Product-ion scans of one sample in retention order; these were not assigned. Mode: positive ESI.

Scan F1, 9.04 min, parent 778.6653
100.113:3 221.048:9 461.294:4 473.329:11 549.485:2 577.514:3 661.676:3 725.599:3 731.579:2 743.615:44 761.627:6 778.665:100

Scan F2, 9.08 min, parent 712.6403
325.212:1 344.227:1 369.351:2 411.346:2 412.351:5 413.352:4 438.367:2 439.370:3 440.381:6 441.384:5 465.401:1 466.399:4 467.406:4 468.414:2 469.409:3 493.425:4 494.428:13 495.431:18 521.454:2 522.461:6 523.460:9 550.489:1 551.491:1 695.607:1 712.634:100

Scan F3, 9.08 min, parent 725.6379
59.064:12 335.119:1 362.262:1 370.356:1 382.333:1 398.395:1 443.343:1 542.473:1 542.496:2 634.643:1 648.663:1 652.638:1 652.684:1 665.531:1 665.577:1 666.481:6 690.662:2 725.636:100

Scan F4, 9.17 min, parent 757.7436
83.087:4 100.113:59 337.242:2 697.584:8 757.741:100

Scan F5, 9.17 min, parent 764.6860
83.088:1 100.114:10 102.130:1 184.072:1 185.072:1 343.256:1 369.352:4 383.328:1 422.332:1 579.535:3 679.611:1 680.608:1 681.613:2 682.627:12 702.596:5 704.615:1 746.681:1 747.719:1 764.684:100

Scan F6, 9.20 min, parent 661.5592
292.298:8 293.211:18 293.305:7 369.352:100 643.638:47 661.554:27

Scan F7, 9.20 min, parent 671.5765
229.194:5 243.212:4 303.239:6 367.341:12 369.353:100 636.597:33 671.570:86

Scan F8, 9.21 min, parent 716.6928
59.063:22 716.693:100

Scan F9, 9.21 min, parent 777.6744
59.064:9 264.263:9 292.300:23 571.471:13 630.661:5 641.630:16 642.663:4 660.662:100 678.678:28 759.556:7 777.677:67

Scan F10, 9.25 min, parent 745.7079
59.062:2 88.077:20 88.113:10 101.112:2 184.072:5 467.412:2 604.540:5 646.591:2 680.616:1 685.626:1 687.551:6 727.587:2 727.598:4 745.707:100

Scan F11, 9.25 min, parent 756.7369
100.113:18 184.074:12 337.240:54 369.350:7 524.470:4 636.516:4 696.585:100 756.733:97

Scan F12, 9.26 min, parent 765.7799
59.063:4 88.114:32 100.113:39 101.116:7 102.128:3 264.268:9 369.350:9 370.353:6 465.379:8 466.395:5 467.401:10 468.402:7 469.413:7 491.402:5 519.428:6 520.435:8 522.442:5 547.462:7 548.458:4 574.492:6 576.485:4 580.536:9 604.527:3 648.663:8 660.664:70 666.676:19 678.680:16 680.620:80 703.597:8 730.634:3 747.678:10 748.627:6 765.773:100

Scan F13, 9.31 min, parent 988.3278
83.086:1 100.113:14 907.512:5 953.604:1 988.338:100

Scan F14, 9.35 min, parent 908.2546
207.033:2 221.081:2 222.088:1 223.077:2 267.003:1 268.990:1 281.044:1 283.056:3 295.104:1 337.271:1 341.012:2 342.019:2 343.011:1 343.018:2 355.071:10 356.069:3 357.065:4 369.119:1 415.043:1 416.033:1 429.086:9 430.090:6 431.092:10 489.063:1 491.050:1 534.406:1 573.497:2 587.478:2 595.484:1 597.489:12 599.500:4 653.150:1 848.648:2 890.204:1 891.221:2 908.254:100

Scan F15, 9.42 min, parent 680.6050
277.216:12 295.229:37 369.352:100 495.265:4 551.331:6 607.385:10 662.681:4 663.453:34 663.571:67

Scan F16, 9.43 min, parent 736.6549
74.099:6 100.111:2 178.998:6 184.075:3 339.284:3 369.353:4 431.287:10 433.264:2 437.370:1 437.411:2 439.376:3 463.379:12 491.405:2 519.448:4 551.499:8 655.550:1 683.551:4 683.576:2 701.577:29 701.643:5 718.593:3 719.575:3 719.615:2 736.651:100

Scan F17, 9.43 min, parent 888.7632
277.217:9 575.501:17 577.514:24 589.481:28 591.498:8 603.534:3 615.496:49 853.733:4 871.735:74 888.755:100

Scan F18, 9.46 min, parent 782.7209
88.077:6 88.114:36 184.074:100 495.439:7 523.473:6 551.482:6 551.509:21 723.486:16 747.621:9

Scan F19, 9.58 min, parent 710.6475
100.113:1 369.350:14 395.375:7 411.368:5 413.375:3 413.391:1 428.375:3 710.646:100

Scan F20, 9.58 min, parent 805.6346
59.065:2 143.155:2 161.137:1 184.073:1 264.263:1 414.267:1 501.394:2 523.376:2 549.388:2 577.523:1 599.494:7 602.524:1 622.473:2 622.505:1 641.508:1 688.705:1 723.637:2 745.491:1 745.525:4 746.446:1 746.495:2 787.589:1 795.616:1 795.653:4 805.626:100

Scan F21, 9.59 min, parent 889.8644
88.114:15 89.118:2 116.144:2 502.498:2 508.508:4 522.515:3 526.520:3 540.533:3 549.485:2 572.479:3 575.505:4 576.495:7 577.515:15 578.520:19 589.465:2 590.486:9 591.499:2 592.507:2 601.504:3 602.506:5 604.530:2 615.494:6 616.504:8 784.724:6 784.759:17 788.590:4 788.619:5 790.760:19 802.763:12 821.647:5 829.710:3 872.677:3 872.729:18 872.813:5 886.926:2 889.860:100

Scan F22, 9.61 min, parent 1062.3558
100.115:12 184.074:2 1062.358:100

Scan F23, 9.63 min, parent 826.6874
161.133:3 525.392:9 527.412:13 529.422:7 577.515:2 603.534:55 821.664:4 826.687:100

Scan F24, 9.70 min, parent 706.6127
184.070:4 219.213:4 243.213:5 321.245:6 367.335:11 369.350:100 385.346:15 689.597:9 706.606:51

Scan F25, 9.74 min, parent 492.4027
60.087:4 88.116:4 100.112:9 102.129:100 251.044:5 307.108:8 325.211:4 363.173:10 419.230:6 475.294:16 492.401:44

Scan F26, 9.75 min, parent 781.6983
59.064:6 184.081:1 185.078:1 222.056:1 223.051:3 475.320:1 476.311:1 476.330:1 481.419:1 493.431:1 506.423:1 508.435:1 521.447:1 524.476:1 551.508:1 576.507:4 578.528:1 579.497:1 579.522:3 580.531:5 597.484:2 598.483:2 598.519:1 722.472:6 722.537:2 728.606:3 734.575:1 746.565:1 746.621:11 763.664:2 779.217:1 781.692:100

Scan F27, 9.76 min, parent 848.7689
83.088:1 100.114:19 537.486:1 761.580:1 848.760:100

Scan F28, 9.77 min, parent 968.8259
100.113:5 171.114:5 203.177:6 269.229:5 311.252:6 337.272:13 621.482:21 623.501:100 645.498:7 647.501:99 649.517:20 671.507:20 900.719:6 924.714:10 951.747:50

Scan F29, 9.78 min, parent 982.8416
88.078:8 88.113:18 429.382:6 446.365:6 503.415:8 897.690:52 899.682:4 900.714:100 923.661:5 924.706:59 965.751:8

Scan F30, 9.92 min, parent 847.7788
262.226:4 546.461:10 547.464:35 548.471:56 549.478:100 550.484:93 551.494:39 552.497:27 572.474:12 573.476:30 574.483:42 575.494:42 576.497:38 577.510:10 578.513:8 599.509:5 600.506:29 601.509:61 602.514:68 603.523:7 604.524:8 760.588:9 812.712:12 830.720:80

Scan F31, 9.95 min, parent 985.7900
88.080:8 88.113:35 89.119:5 133.105:5 545.457:4 599.518:9 900.710:93 903.734:15 925.628:5 925.676:37 925.713:100 926.666:6 927.720:37 927.752:15

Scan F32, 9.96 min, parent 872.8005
261.221:6 262.225:5 263.236:4 571.470:5 572.475:17 573.484:44 574.490:84 575.494:99 576.505:56 577.508:60 597.487:13 598.490:48 599.495:66 600.506:44 601.509:55 602.521:7 603.523:9 837.722:15 854.727:4 855.731:100

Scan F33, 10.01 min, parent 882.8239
203.178:4 262.252:5 269.229:6 285.219:6 287.239:9 299.257:6 337.275:6 339.289:9 535.468:8 537.487:12 559.466:6 561.486:100 563.503:78 573.486:5 575.498:7 583.470:16 584.576:4 585.487:20 597.487:10 599.504:5 601.512:5 609.484:17 611.498:7 623.502:33 625.519:20 800.686:17 847.714:5 864.814:26 865.722:44

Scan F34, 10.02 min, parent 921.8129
293.226:4 311.238:7 312.240:5 313.273:4 574.488:7 575.502:71 576.505:100 599.502:5 600.505:10 602.520:5 622.488:7 623.501:14 624.505:28 626.519:4 647.501:15 648.505:37 650.520:6 904.743:35

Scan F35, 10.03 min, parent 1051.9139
184.073:12 264.270:1 633.646:1 637.478:1 685.478:1 769.654:2 795.648:1 795.682:1 1000.818:1 1016.874:1 1033.917:13 1051.911:100

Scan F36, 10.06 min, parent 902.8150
83.087:2 100.113:22 591.531:1 622.487:1 624.505:1 899.913:1 902.805:100

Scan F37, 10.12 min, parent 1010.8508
429.372:100 430.374:7 445.365:28 852.710:12 928.721:6 928.749:11

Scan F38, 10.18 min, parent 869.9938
189.165:17 236.239:24 250.251:15 263.255:5 264.242:20 264.269:64 265.274:42 266.281:32 287.228:21 574.483:22 575.500:45 578.513:22 587.605:83 588.593:30 589.615:25 597.486:8 598.494:23 599.489:46 599.518:15 782.538:26 782.567:80 852.717:100

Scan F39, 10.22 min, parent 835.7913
535.469:17 536.474:29 537.486:53 538.490:98 547.473:6 548.473:14 549.485:8 550.489:17 561.486:48 562.490:100 563.503:11 564.505:25 575.501:41 576.506:89 577.517:8 578.521:19 589.518:6 590.521:18 818.729:6

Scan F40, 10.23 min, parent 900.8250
261.221:4 339.288:5 340.293:4 575.502:10 576.506:21 577.509:21 578.522:4 579.523:5 598.489:7 599.500:30 600.506:75 601.511:100 602.521:75 603.526:93 604.537:42 605.540:45 625.517:6 626.521:21 627.525:29 865.754:14 883.764:98

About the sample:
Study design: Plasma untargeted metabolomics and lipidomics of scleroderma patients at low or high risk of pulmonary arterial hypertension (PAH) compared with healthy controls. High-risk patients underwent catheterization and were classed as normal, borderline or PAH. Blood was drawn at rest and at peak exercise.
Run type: pooled QC
Method: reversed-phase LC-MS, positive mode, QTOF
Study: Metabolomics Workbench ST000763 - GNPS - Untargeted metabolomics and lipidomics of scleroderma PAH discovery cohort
